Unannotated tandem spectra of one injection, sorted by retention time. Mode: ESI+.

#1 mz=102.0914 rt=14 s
60.0452 100; 60.0813 18; 102.0887 79

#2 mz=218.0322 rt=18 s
54.9858 4; 98.9726 100; 139.9970 29; 140.0336 3
158.0073 37; 158.9914 17; 159.0276 14; 183.0965 7
200.0154 7; 200.0538 10; 201.1049 8

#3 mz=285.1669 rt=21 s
71.0358 34; 73.0331 9; 88.0613 27; 90.0582 9
105.0852 5; 124.0344 4; 142.0814 14; 155.0257 7
177.0377 80; 179.0341 100; 184.0949 5; 198.0893 4
201.1181 6; 225.0981 6; 228.0817 7; 243.1051 19
249.1037 4; 267.1116 10

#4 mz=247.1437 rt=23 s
82.9455 20; 96.9214 4; 104.1070 3; 104.9918 24
112.8948 100; 114.8928 63; 130.1104 3; 146.0603 4
164.9470 5; 164.9903 11; 165.0073 4; 172.8499 3
186.9947 23; 247.1420 4

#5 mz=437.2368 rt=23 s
112.8941 24; 114.8929 100; 116.8892 26; 136.9403 22
138.9373 15; 256.8477 10; 257.0018 12; 272.8262 41
273.0069 11; 278.9010 35; 280.8979 17; 281.0135 20
294.8745 36; 296.8738 25; 316.9293 12; 338.9941 33
354.8869 22; 377.1050 16

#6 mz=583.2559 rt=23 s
112.8962 4; 136.9380 4; 138.9386 3; 218.9421 3
220.9411 3; 222.9850 3; 292.8756 4; 297.1231 12
299.1396 5; 302.9461 3; 316.9210 3; 318.9218 4
320.9181 3; 402.9315 3; 482.9253 4; 484.9255 4
500.8759 3; 583.2564 100

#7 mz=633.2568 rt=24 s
112.8947 15; 114.8923 12; 136.9393 15; 218.9432 11
234.9181 11; 268.8303 7; 272.8271 7; 276.9018 7
292.8785 31; 294.8741 21; 300.9480 13; 316.9183 16
452.8124 7; 468.9621 10; 474.8488 8; 480.9391 8
534.7963 7; 633.2599 100

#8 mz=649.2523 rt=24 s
112.8952 35; 114.8942 22; 136.9395 41; 218.9432 32
234.9146 29; 270.8267 15; 292.8751 69; 294.8700 32
296.8736 18; 300.9457 20; 310.8477 23; 316.9195 45
452.8066 16; 456.8848 17; 484.9073 15; 550.7704 15
566.9302 21; 649.2513 100

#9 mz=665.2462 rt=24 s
112.8968 50; 136.9397 67; 218.9422 55; 222.9856 40
234.9181 41; 292.8730 100; 294.8759 46; 300.9485 61
302.9462 53; 316.9256 80; 318.9205 68; 320.9167 67
482.9285 60; 484.9228 44; 564.9322 43; 566.9213 87
582.9001 52; 605.2330 48

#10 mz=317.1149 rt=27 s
136.9403 100; 218.9439 48; 234.9180 22; 256.9861 3
299.1407 4; 317.1172 56

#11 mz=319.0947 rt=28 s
94.9294 2; 112.8966 1; 122.9226 1; 136.9399 14
138.9382 27; 160.9019 1; 176.8745 1; 218.9429 7
220.9008 1; 220.9419 14; 221.0435 1; 234.9162 2
236.9160 8; 244.7876 1; 258.9840 1; 260.9303 1
274.9113 4; 319.0981 100

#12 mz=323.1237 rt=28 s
112.8948 51; 114.8944 32; 135.0818 15; 136.9430 36
140.9361 50; 166.9475 40; 188.8242 18; 231.2124 20
241.0888 84; 241.1333 36; 249.0569 21; 262.9713 16
262.9858 100; 263.1003 27; 263.1244 42; 263.1593 21
263.9914 58; 287.2064 22

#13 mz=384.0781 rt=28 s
136.9399 8; 137.9436 3; 138.0552 12; 153.0805 3
200.0369 20; 218.9408 4; 219.9493 4; 236.0170 3
285.9753 5; 293.9834 15; 301.9490 10; 302.1473 6
323.9573 3; 337.9701 9; 339.9791 5; 346.0258 13
366.0696 6; 384.0794 100

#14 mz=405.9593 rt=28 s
105.0702 13; 106.0739 6; 121.0645 8; 122.0684 5
147.0639 2; 214.0532 3; 267.1190 3; 268.1344 3
269.1308 5; 284.0244 3; 302.0311 3; 308.0140 3
346.0215 40; 361.9596 2; 371.1801 2; 388.1900 8
389.1865 75; 405.9583 100

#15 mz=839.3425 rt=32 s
425.1358 55; 453.1667 100; 839.3414 13

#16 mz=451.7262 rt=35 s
109.1041 3; 177.1609 7; 221.1490 16; 272.2155 9
290.1750 18; 323.2857 14; 341.2707 5; 354.0823 15
371.2942 5; 415.2971 11; 416.3196 100; 417.3174 16
433.3307 22; 434.3269 25; 435.1542 11; 435.3029 16

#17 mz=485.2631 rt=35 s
71.0616 32; 121.0990 1; 283.1800 2; 284.1815 1
365.0952 2; 406.9464 1; 409.1732 1; 414.3112 2
425.1317 7; 427.1429 1; 432.3235 1; 449.3463 1
450.3488 2; 467.2859 1; 467.3422 1; 468.3319 2
468.3671 2; 485.2681 100

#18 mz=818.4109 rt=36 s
119.0854 9; 135.0802 2; 281.1380 5; 387.1808 25
404.2062 18; 415.2124 100; 432.2389 58; 818.4122 39

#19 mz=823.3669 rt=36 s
409.1639 28; 437.1944 100; 453.1710 6; 823.3661 43

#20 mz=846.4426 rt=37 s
119.0857 14; 135.0805 5; 281.1394 12; 295.1182 4
397.2036 4; 415.2121 100; 432.2388 58; 846.4443 24

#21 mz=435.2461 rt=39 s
107.0862 2; 119.0853 23; 120.0888 21; 121.0921 6
135.0797 8; 136.0835 9; 137.0856 4; 282.1428 2
283.1467 4; 284.1468 5; 417.2182 4; 418.2219 100
435.2489 26

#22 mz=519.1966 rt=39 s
437.1945 100; 459.1759 4; 519.1965 17

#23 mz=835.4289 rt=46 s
287.1481 3; 420.2214 2; 421.2200 100; 437.1931 17
453.1674 4; 835.4191 73

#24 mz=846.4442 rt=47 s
119.0856 9; 135.0801 3; 281.1381 7; 415.2114 100
432.2386 31; 846.4426 17

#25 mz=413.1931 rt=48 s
69.0336 2; 105.0693 4; 107.0836 3; 111.0422 4
115.0752 40; 119.0876 5; 129.0526 3; 133.0642 76
135.0790 3; 151.0815 4; 263.1253 22; 279.1227 61
299.1690 5; 353.0295 6; 395.1798 5; 395.2047 5
396.2986 10; 413.1975 100

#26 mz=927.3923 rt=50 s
437.1902 8; 453.1612 26; 454.1768 2; 455.1706 5
511.1328 3; 512.1264 3; 513.1201 13; 513.1797 100
513.2476 4; 513.3508 8; 867.3639 55; 891.3376 3
927.3854 94

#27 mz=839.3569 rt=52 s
423.1598 7; 424.1633 13; 425.1390 100; 425.2301 2
425.2644 2; 453.1684 83; 454.1736 21; 455.1717 32
839.3587 33

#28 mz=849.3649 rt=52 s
415.2162 3; 416.2155 6; 417.2174 6; 418.2227 3
433.2435 2; 435.1600 100; 437.1947 21; 453.1686 16
849.3763 34

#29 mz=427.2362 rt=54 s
59.0619 18; 89.0633 1; 119.0853 4; 133.0692 1
262.9839 1; 283.1726 1; 283.1795 1; 284.1799 1
344.9835 1; 363.3228 1; 373.3116 1; 383.1874 1
391.3178 5; 409.3192 1; 409.3362 1; 410.3206 5
410.3590 1; 427.2338 100

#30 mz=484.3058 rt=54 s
88.0784 1; 88.1126 35; 100.1130 1; 277.2101 1
291.2312 1; 317.2484 1; 331.2570 2; 385.3481 1
387.3228 1; 389.3393 5; 395.3329 2; 403.3585 19
413.3421 17; 431.3530 31; 449.3631 23; 467.3739 26
482.7740 1; 484.3066 100

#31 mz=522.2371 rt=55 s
105.0701 4; 119.0479 2; 260.9921 5; 265.1084 4
337.0245 9; 385.1680 7; 393.0856 37; 449.1508 100
505.2227 34; 522.2435 36

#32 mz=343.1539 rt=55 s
105.0343 20; 163.0757 100; 227.0446 3; 287.0763 4
301.1476 3; 302.1455 15; 308.1942 2

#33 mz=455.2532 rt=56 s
59.0628 33; 119.0862 3; 438.2362 6; 438.3336 2
453.7227 2; 455.2544 100

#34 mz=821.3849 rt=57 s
407.1841 74; 423.1580 11; 435.1732 2; 437.1945 100
453.1703 33; 479.2393 8; 821.3886 63

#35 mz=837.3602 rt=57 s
423.1582 54; 438.1906 2; 453.1668 100; 495.2199 15
837.3674 28

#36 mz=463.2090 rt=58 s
59.0630 12; 227.0262 2; 342.0104 1; 365.1244 1
365.1439 3; 381.1084 7; 399.3259 4; 403.1301 2
419.3340 1; 421.1771 1; 422.1744 5; 427.3087 3
428.2391 3; 433.1899 1; 445.3340 9; 445.3632 2
446.3300 5; 463.2125 100

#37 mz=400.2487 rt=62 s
88.0754 3; 88.1124 100; 119.0845 4; 133.0647 15
159.1163 3; 187.1129 6; 199.0728 2; 233.1170 16
249.1131 2; 300.1660 3; 383.1853 6; 400.2495 68

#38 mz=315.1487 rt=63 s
91.0544 92; 92.0577 65; 93.0632 16; 98.9804 6
122.0351 6; 149.0228 70; 150.0268 100; 151.0279 91
205.0829 6; 206.0882 35; 207.0921 44; 234.2353 8
253.1372 7; 262.2231 15; 280.2326 18; 297.2330 10
297.2536 5; 298.2563 31

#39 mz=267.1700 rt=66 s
80.9724 5; 98.9840 100; 133.0674 2; 155.0466 27
184.1395 3; 211.1078 27; 267.1731 51

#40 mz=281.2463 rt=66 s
57.0715 7; 81.0711 4; 93.0346 3; 95.0854 3
107.0868 3; 122.0355 7; 123.0321 4; 133.0647 6
135.0799 6; 149.0220 61; 150.0266 81; 151.0275 100
180.9789 4; 206.0875 11; 207.0898 19; 245.2284 8
263.2378 10; 281.2473 32

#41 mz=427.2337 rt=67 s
59.0618 19; 88.1133 2; 119.0853 2; 133.0644 3
150.0263 1; 293.1431 4; 344.9900 4; 367.2472 1
371.1512 2; 383.1829 1; 391.3111 2; 395.1905 2
409.3028 1; 409.3113 2; 410.1999 1; 410.2285 1
410.3071 4; 427.2374 100

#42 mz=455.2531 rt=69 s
59.0627 35; 119.0850 2; 377.3427 1; 383.3291 1
391.3588 2; 395.1757 2; 395.3352 1; 395.3712 1
401.3430 3; 402.3100 1; 414.2790 1; 419.3444 5
420.3037 1; 438.3723 1; 455.2509 100

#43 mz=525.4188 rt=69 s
59.0630 75; 71.0602 19; 111.0616 47; 111.0893 64
125.1093 19; 127.1016 19; 184.0774 23; 301.1441 48
353.2228 42; 355.2298 31; 385.2856 33; 443.3436 35
489.3466 25; 490.3622 92; 507.3165 100; 508.3699 19
508.4011 38

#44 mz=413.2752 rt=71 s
59.0624 6; 133.0621 6; 145.1060 2; 156.9848 2
221.1973 2; 246.1239 1; 277.2183 2; 279.1233 2
313.1377 5; 350.3138 2; 353.0287 4; 353.2071 3
355.2206 2; 360.2979 6; 378.3026 6; 395.3022 3
396.1791 2; 413.2733 100

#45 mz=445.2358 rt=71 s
59.0623 13; 119.0855 2; 133.0655 1; 273.1580 1
299.1733 1; 300.1746 4; 316.1739 1; 316.1880 1
325.1652 1; 385.2306 1; 385.2984 1; 392.3285 1
400.2497 11; 427.3061 1; 427.3297 1; 428.2430 1
428.2954 2; 445.2393 100

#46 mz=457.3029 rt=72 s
59.0624 29; 156.1379 1; 161.1335 1; 199.0710 1
299.1597 2; 397.2362 1; 399.2510 10; 403.3534 1
457.3047 100

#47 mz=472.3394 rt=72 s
74.0978 14; 119.0854 17; 133.0635 3; 263.1314 3
319.2808 3; 321.1664 2; 367.3661 3; 377.3320 5
391.3539 9; 395.3585 9; 399.2520 14; 401.3361 9
409.3585 2; 419.3529 11; 437.3606 9; 455.2480 55
455.3723 25; 472.3414 100

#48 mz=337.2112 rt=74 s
59.0628 100; 133.0621 5; 133.0705 2; 142.0795 2
159.1178 5; 187.1173 2; 277.2126 2; 279.0910 7
337.2134 75

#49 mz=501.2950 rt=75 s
59.0628 21; 102.1279 3; 103.1301 1; 249.1109 1
399.2566 1; 419.1775 1; 419.1985 1; 448.3568 1
465.3701 1; 483.3976 1; 499.6908 1; 501.2982 100

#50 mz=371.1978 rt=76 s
57.0713 1; 59.0615 1; 71.0501 1; 83.0495 1
95.0491 1; 101.0587 1; 147.0782 1; 147.1149 1
159.0196 17; 165.0286 1; 211.0525 1; 215.0823 11
371.1988 100

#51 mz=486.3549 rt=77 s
71.0611 2; 88.1125 31; 119.0880 1; 327.2494 1
387.3577 2; 391.3307 1; 391.3649 2; 397.3477 1
399.2567 7; 405.3741 8; 415.3598 11; 423.3824 2
433.3665 13; 451.3789 9; 468.3860 2; 469.2587 2
469.3818 9; 486.3549 100

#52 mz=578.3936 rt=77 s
184.0730 12; 451.1682 2; 502.3313 6; 520.3407 100
578.3922 17

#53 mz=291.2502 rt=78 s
59.0588 7; 85.1046 8; 86.0987 11; 99.0460 9
104.1110 11; 121.0626 10; 133.0663 87; 141.0878 8
143.0881 8; 151.0947 8; 157.1047 8; 184.0769 18
192.9545 9; 217.1614 10; 240.0999 33; 256.0208 14
256.1801 21; 291.2479 100

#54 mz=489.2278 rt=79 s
59.0628 20; 105.0686 1; 119.0865 4; 120.0890 2
135.0780 1; 295.1151 1; 375.2414 1; 415.2122 3
416.2126 6; 418.3735 2; 429.0019 2; 431.1906 1
454.3529 1; 454.3822 1; 471.3631 1; 472.2733 10
487.6714 1; 489.2281 100

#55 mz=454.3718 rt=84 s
89.0610 6; 133.0860 9; 149.0261 3; 177.1102 6
199.2075 2; 221.1438 3; 239.1604 3; 243.2288 2
283.1769 40; 313.2755 3; 390.3391 2; 401.3073 4
413.2743 3; 418.3796 4; 419.3154 3; 436.3919 4
437.3493 43; 454.3755 100

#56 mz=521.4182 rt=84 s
86.0963 4; 104.1069 23; 105.1102 6; 124.9995 6
184.0730 100; 185.0765 29; 258.1107 3; 338.2755 4
444.2591 3; 503.3350 58; 503.4072 2; 519.6852 5

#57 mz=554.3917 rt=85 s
184.0740 33; 413.2661 5; 478.3199 2; 496.3415 100
501.3964 4; 519.4095 10; 537.4180 9; 554.3961 27

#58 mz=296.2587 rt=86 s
121.0281 3; 149.0232 100; 205.0866 19; 279.1613 22
296.2578 4

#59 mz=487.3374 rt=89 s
245.1521 3; 247.1642 3; 263.1576 4; 264.2235 3
321.2426 8; 350.3538 4; 367.3628 2; 368.3501 3
368.3710 3; 398.3593 5; 406.3623 2; 406.3761 7
410.3712 3; 416.3602 30; 434.3703 39; 452.3824 10
470.3922 100; 487.3409 82

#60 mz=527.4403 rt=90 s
59.0624 20; 184.0706 1; 219.1862 1; 459.2545 1
467.1428 2; 467.1936 1; 468.2757 1; 469.3484 2
474.3750 1; 486.3069 1; 491.3692 1; 492.3757 2
509.3734 1; 510.3940 2; 510.4163 1; 519.3325 4
525.7692 2; 527.4423 100

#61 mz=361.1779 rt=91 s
133.0652 9; 163.0703 2; 163.0850 2; 164.0799 7
189.1291 11; 240.9832 6; 241.0043 3; 258.9965 2
301.0421 1; 301.1045 2; 301.1410 19; 301.1911 5
302.1463 3; 305.0433 3; 326.2790 5; 326.3198 2
344.1718 6; 361.1808 100

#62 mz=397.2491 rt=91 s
59.0623 53; 119.0284 3; 119.0842 18; 123.0794 4
133.0643 25; 135.0780 5; 145.0997 4; 157.1014 5
177.1109 4; 199.1112 11; 207.1046 9; 219.0975 3
296.1775 16; 304.6995 4; 379.2569 8; 380.2512 5
388.7918 7; 397.2516 100

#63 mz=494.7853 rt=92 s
59.0703 6; 184.0750 28; 231.1774 16; 317.2710 14
380.2787 15; 416.3700 11; 431.3959 11; 434.3707 22
441.3437 22; 441.3802 8; 457.9174 11; 459.3835 11
476.3855 100; 477.3693 54; 477.3929 37

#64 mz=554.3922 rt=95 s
104.1074 3; 184.0731 13; 478.3300 8; 496.3407 100
554.3953 15

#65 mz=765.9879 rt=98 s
459.2479 22; 518.3226 100; 519.3250 5; 765.9894 31

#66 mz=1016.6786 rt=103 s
104.1080 3; 459.2500 2; 485.2438 4; 496.3362 4
518.3289 7; 519.3297 5; 520.3170 2; 520.3367 3
534.2833 5; 544.3305 21; 544.3571 7; 548.2870 2
560.3152 4; 562.3135 2; 570.3496 2; 956.4022 2
980.6387 2; 1016.6707 100

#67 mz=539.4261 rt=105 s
261.1071 4; 319.2252 3; 349.3060 4; 379.2802 4
391.3514 12; 392.3589 8; 393.3010 3; 457.4070 5
467.3943 8; 468.3947 6; 481.3480 4; 485.3954 8
486.3976 10; 503.4106 38; 504.4115 41; 521.4229 94
522.4256 38; 539.4291 100

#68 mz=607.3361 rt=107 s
59.0621 32; 184.0741 29; 185.0762 5; 312.2857 6
329.1606 10; 329.1847 9; 487.3053 8; 489.3456 7
493.1988 7; 520.3495 10; 522.3571 100; 547.2373 11
549.3690 10; 572.4344 10; 572.4744 6; 589.4213 10
589.4434 10; 590.4518 23

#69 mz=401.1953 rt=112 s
59.0641 1; 88.1102 1; 119.0894 1; 281.1799 6
301.1397 1; 319.1937 11; 319.2254 1; 341.0807 1
341.1043 1; 341.1880 17; 343.1915 2; 359.1828 1
359.1925 5; 360.2128 2; 365.3421 1; 383.3189 1
401.1997 100

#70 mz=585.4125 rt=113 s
59.0624 2; 171.1469 2; 252.1989 1; 287.1600 1
299.1393 5; 305.2349 1; 318.2645 1; 361.2343 26
532.4434 6; 549.3258 1; 550.4477 6; 567.3736 2
567.3967 5; 567.4556 1; 568.4384 2; 568.4707 3
583.5266 2; 585.4124 100

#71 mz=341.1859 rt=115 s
59.0629 3; 111.1164 1; 152.0607 3; 165.0685 2
166.0804 3; 167.0741 1; 184.0922 1; 189.1622 1
228.0906 1; 229.0365 1; 259.1823 2; 281.2404 10
309.2461 7; 323.2541 4; 323.2953 6; 324.2725 5
341.1863 100

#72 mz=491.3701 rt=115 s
117.0099 3; 147.0200 4; 165.0302 7; 183.0408 12
211.1307 8; 215.0838 2; 229.0021 34; 239.1637 5
361.0992 2; 379.1080 7; 435.1707 100; 491.3710 98

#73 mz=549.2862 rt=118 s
59.0627 3; 104.1068 7; 119.0846 18; 120.0874 6
133.0633 3; 184.0719 6; 185.0755 2; 263.1258 4
264.1318 4; 308.1203 2; 377.0879 4; 397.1976 4
398.2029 7; 412.1790 3; 489.2250 7; 490.2399 25
531.3591 3; 532.2772 100

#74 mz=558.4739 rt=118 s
189.1629 6; 197.1958 6; 207.1744 14; 225.1848 16
243.1926 8; 245.2247 9; 261.2055 17; 263.2389 20
281.2472 100; 299.2570 34; 317.2687 75; 417.3001 18
487.4082 8; 505.4258 67; 523.4374 99; 540.3209 7
541.4492 81; 558.4679 79

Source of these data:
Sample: run type: pooled QC; method: reversed-phase LC-MS QTOF positive mode
Dataset: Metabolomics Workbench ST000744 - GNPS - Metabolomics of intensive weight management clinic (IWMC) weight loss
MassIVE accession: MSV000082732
